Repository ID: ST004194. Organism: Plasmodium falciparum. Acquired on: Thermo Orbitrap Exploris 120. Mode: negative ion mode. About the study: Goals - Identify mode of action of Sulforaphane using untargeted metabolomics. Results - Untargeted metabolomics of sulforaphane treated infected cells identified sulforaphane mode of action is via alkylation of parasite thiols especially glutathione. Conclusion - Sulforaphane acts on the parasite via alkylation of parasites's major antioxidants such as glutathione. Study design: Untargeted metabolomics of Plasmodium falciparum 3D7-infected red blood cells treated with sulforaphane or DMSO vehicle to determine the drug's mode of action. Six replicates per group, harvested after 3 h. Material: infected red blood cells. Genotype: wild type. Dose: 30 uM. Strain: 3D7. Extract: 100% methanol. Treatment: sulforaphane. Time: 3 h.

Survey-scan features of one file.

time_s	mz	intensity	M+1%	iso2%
1088	277.176	4.0e5	-	-
1088	729.564	3.2e5	-	-
1088	325.185	2.2e5	-	-
1088	787.532	1.8e5	-	-
1088	727.505	1.1e5	-	-
1089	309.174	6.9e5	22	77
1089	269.212	5.0e5	-	-
1089	320.235	4.6e5	-	-
1089	761.511	4.4e5	-	-
1089	695.508	2.4e5	59	-
1089	196.984	2.3e5	-	-
1089	159.085	2.1e5	-	-
1089	243.197	1.9e5	-	-
1089	709.371	1.9e5	-	-
1089	367.216	1.8e5	-	-
1089	228.201	1.6e5	-	-
1089	239.067	1.4e5	-	-
1089	499.204	1.4e5	-	-
1089	319.195	1.3e5	-	-
1089	81.281	1.3e5	-	-
1089	194.131	1.2e5	-	-
1089	163.061	9.5e4	-	-
1089	241.217	6.9e5	-	-
1089	297.243	6.6e5	-	-
1089	271.228	6.1e5	31	-
1089	213.186	5.4e5	-	-
1089	79.957	5.4e5	-	-
1089	691.458	4.9e5	32	-
1089	278.184	4.8e5	-	-
1089	339.185	4.2e5	-	-
1089	213.161	4.0e5	-	-
1089	569.392	3.4e5	-	-
1089	903.666	3.2e5	-	-
1089	297.153	3.1e5	-	-
1089	321.211	2.5e5	-	-
1089	307.195	2.4e5	-	-
1089	257.034	2.2e5	-	-
1089	341.281	1.7e5	-	-
1089	299.202	1.5e5	-	-
1089	75.501	1.1e5	-	-
